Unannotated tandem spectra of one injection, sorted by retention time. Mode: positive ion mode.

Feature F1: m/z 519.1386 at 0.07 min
x 91.0575; y 0.185
x 149.0449; y 0.152
x 167.0555; y 0.430
x 225.0424; y 0.038
x 239.0947; y 0.113
x 281.0501; y 0.102
x 283.0306; y 0.117
x 299.0611; y 1.000
x 344.9778; y 0.178
x 359.0281; y 0.042
x 415.0370; y 0.049

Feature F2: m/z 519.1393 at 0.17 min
x 78.9417; y 0.031
x 91.0576; y 0.217
x 149.0446; y 0.116
x 167.0561; y 0.403
x 239.0963; y 0.048
x 281.0518; y 0.148
x 283.0308; y 0.114
x 299.0616; y 1.000
x 344.9769; y 0.168
x 359.0308; y 0.059
x 415.0360; y 0.119
x 426.9328; y 0.038

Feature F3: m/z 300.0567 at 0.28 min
x 115.6404; y 0.061
x 188.7883; y 0.054
x 286.0296; y 0.135
x 300.0606; y 1.000

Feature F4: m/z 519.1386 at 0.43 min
x 91.0574; y 0.221
x 149.0450; y 0.129
x 167.0557; y 0.343
x 239.0939; y 0.052
x 281.0493; y 0.108
x 283.0305; y 0.102
x 299.0611; y 1.000
x 344.9778; y 0.225
x 359.0284; y 0.057
x 415.0371; y 0.165

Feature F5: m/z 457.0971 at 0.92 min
x 138.0220; y 0.037
x 230.0693; y 0.098
x 268.0164; y 0.363
x 286.0266; y 1.000
x 457.0958; y 0.249

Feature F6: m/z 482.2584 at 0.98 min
x 140.0681; y 0.034
x 255.0852; y 0.037
x 263.1474; y 0.112
x 284.0929; y 0.063
x 302.1016; y 0.068
x 305.1589; y 0.147
x 450.2331; y 1.000
x 482.2593; y 0.937

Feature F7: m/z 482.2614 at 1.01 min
x 140.0681; y 0.111
x 263.1479; y 0.047
x 284.0919; y 0.048
x 302.1022; y 0.042
x 305.1580; y 0.142
x 450.2332; y 1.000
x 482.2593; y 0.808

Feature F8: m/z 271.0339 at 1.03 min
x 109.9223; y 0.023
x 111.0438; y 0.026
x 126.0551; y 0.212
x 139.0867; y 0.031
x 139.8759; y 0.027
x 183.1504; y 0.029
x 184.1515; y 0.085
x 211.1438; y 0.040
x 212.1476; y 0.328
x 226.1426; y 0.028
x 230.0791; y 0.124
x 253.1192; y 0.053
x 254.1681; y 0.115
x 271.0344; y 1.000

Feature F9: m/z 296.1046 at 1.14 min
x 84.9599; y 0.187
x 102.9703; y 0.028
x 153.0480; y 0.067
x 155.0640; y 0.034
x 164.0932; y 0.245
x 181.0432; y 0.024
x 183.0588; y 0.134
x 199.0535; y 0.034
x 227.0703; y 0.022
x 245.0809; y 0.051
x 263.0910; y 0.039
x 273.0756; y 0.150
x 291.0862; y 0.095
x 296.1060; y 1.000

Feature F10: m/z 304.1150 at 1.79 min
x 115.0367; y 0.789
x 212.0684; y 0.114
x 304.1151; y 1.000

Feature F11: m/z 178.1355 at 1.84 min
x 86.0967; y 0.007
x 91.0543; y 0.056
x 119.0493; y 0.156
x 160.0755; y 0.010
x 178.1340; y 1.000

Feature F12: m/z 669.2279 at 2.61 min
x 157.0296; y 0.621
x 212.0683; y 0.148
x 346.1088; y 1.000

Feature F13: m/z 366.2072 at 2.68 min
x 104.0529; y 0.837
x 160.0792; y 0.564
x 188.0740; y 1.000

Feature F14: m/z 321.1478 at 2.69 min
x 104.0529; y 1.000
x 160.0792; y 0.495
x 188.0740; y 0.481

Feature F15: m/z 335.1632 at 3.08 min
x 104.0529; y 1.000
x 174.0948; y 0.298
x 202.0896; y 0.400

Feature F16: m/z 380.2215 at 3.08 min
x 104.0529; y 1.000
x 174.0948; y 0.405
x 202.0897; y 0.973

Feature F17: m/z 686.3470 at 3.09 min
x 104.0529; y 0.475
x 174.0949; y 0.245
x 202.0897; y 1.000

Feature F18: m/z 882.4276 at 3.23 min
x 112.0870; y 0.049
x 282.0537; y 0.039
x 314.1409; y 0.069
x 377.1901; y 0.061
x 393.1828; y 0.075
x 395.1998; y 0.069
x 405.1836; y 0.043
x 421.1791; y 0.039
x 422.1128; y 0.127
x 446.1237; y 0.043
x 464.1356; y 0.044
x 553.2682; y 0.072
x 595.2890; y 0.119
x 882.4254; y 1.000

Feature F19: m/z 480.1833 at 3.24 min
x 104.0529; y 1.000
x 154.0863; y 0.038
x 174.0948; y 0.301
x 202.0896; y 0.505

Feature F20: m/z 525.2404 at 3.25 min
x 104.0529; y 0.991
x 154.0864; y 0.048
x 174.0948; y 0.399
x 202.0896; y 1.000

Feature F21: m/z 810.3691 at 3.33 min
x 112.0871; y 0.040
x 201.0441; y 0.061
x 278.0703; y 0.036
x 282.0538; y 0.042
x 323.1415; y 0.069
x 325.1581; y 0.046
x 331.0858; y 0.044
x 341.1525; y 0.114
x 343.1674; y 0.057
x 422.1122; y 0.109
x 464.1348; y 0.051
x 465.2187; y 0.038
x 523.2332; y 0.174
x 810.3688; y 1.000

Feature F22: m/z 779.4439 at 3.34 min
x 136.0373; y 0.031
x 295.1381; y 0.114
x 352.2204; y 0.190
x 353.2073; y 0.070
x 378.2374; y 0.022
x 390.1763; y 0.033
x 403.2707; y 0.020
x 421.2831; y 0.020
x 431.2588; y 0.020
x 449.2742; y 0.478
x 467.2340; y 0.080
x 491.2956; y 0.460
x 702.3878; y 0.024
x 779.4410; y 1.000

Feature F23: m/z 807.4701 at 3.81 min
x 136.0372; y 0.083
x 295.1377; y 0.177
x 311.1328; y 0.046
x 380.2528; y 0.214
x 381.2372; y 0.103
x 390.1762; y 0.090
x 406.2687; y 0.056
x 431.2998; y 0.042
x 432.1982; y 0.055
x 467.2344; y 0.085
x 477.3053; y 0.586
x 519.3268; y 0.614
x 537.3398; y 0.041
x 807.4704; y 1.000

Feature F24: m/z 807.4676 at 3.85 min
x 136.0370; y 0.069
x 179.0909; y 0.033
x 295.1376; y 0.162
x 380.2523; y 0.178
x 381.2375; y 0.085
x 390.1762; y 0.063
x 406.2687; y 0.045
x 432.1982; y 0.042
x 450.2597; y 0.031
x 467.2339; y 0.076
x 477.3054; y 0.486
x 519.3268; y 0.516
x 730.4155; y 0.035
x 807.4702; y 1.000

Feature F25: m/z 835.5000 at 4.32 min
x 136.0372; y 0.054
x 179.0909; y 0.021
x 295.1367; y 0.137
x 311.1339; y 0.021
x 390.1745; y 0.051
x 391.2573; y 0.048
x 408.2845; y 0.145
x 409.2698; y 0.079
x 434.3012; y 0.044
x 467.2357; y 0.068
x 505.3375; y 0.414
x 547.3583; y 0.471
x 758.4397; y 0.020
x 835.5003; y 1.000

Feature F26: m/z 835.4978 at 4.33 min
x 136.0375; y 0.025
x 295.1377; y 0.156
x 311.1327; y 0.028
x 390.1782; y 0.039
x 408.2844; y 0.122
x 409.2675; y 0.081
x 432.1934; y 0.021
x 434.2985; y 0.025
x 467.2360; y 0.042
x 505.3377; y 0.462
x 547.3586; y 0.444
x 565.3696; y 0.021
x 738.5117; y 0.062
x 835.5028; y 1.000

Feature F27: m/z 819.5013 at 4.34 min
x 136.0370; y 0.045
x 279.1411; y 0.120
x 295.1372; y 0.116
x 392.2875; y 0.107
x 401.6955; y 0.035
x 408.2832; y 0.044
x 418.2989; y 0.033
x 444.7958; y 0.038
x 489.3413; y 0.286
x 505.3335; y 0.287
x 531.3654; y 0.209
x 547.3566; y 0.241
x 749.3309; y 0.036
x 819.5063; y 1.000

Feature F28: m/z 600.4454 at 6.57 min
x 133.0647; y 0.073
x 161.0599; y 0.281
x 163.0756; y 0.117
x 167.0707; y 0.098
x 179.0704; y 0.081
x 189.0547; y 0.072
x 193.0861; y 0.096
x 207.0657; y 0.572
x 221.0808; y 0.177
x 235.0603; y 0.583
x 239.0919; y 0.130
x 267.0863; y 1.000
x 299.1121; y 0.078
x 600.4381; y 0.074

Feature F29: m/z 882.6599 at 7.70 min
x 204.1749; y 0.320
x 222.1855; y 0.059
x 302.1512; y 1.000
x 882.6592; y 0.172

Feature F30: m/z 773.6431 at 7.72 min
x 83.0856; y 0.014
x 97.1011; y 0.010
x 116.0707; y 0.035
x 121.1012; y 0.009
x 178.1591; y 0.280
x 209.1900; y 0.024
x 280.2633; y 0.049
x 293.2221; y 0.020
x 324.2533; y 0.079
x 457.4153; y 0.037
x 501.4051; y 0.267
x 515.4202; y 0.008
x 730.5106; y 0.014
x 773.6413; y 1.000

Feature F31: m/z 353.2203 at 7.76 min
x 83.0606; y 0.031
x 124.0870; y 0.143
x 148.0870; y 0.156
x 230.1402; y 1.000

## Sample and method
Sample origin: Amycolatopsis
Instrument: Q-Exactive
Preparation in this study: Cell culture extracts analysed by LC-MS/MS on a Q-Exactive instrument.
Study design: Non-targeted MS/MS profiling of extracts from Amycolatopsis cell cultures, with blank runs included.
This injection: material: cell culture extract; method: Q-Exactive LC-MS/MS
Data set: Amycolatopsis Extracts
Tags: Amycolatopsis, LC-MS/MS, extracts
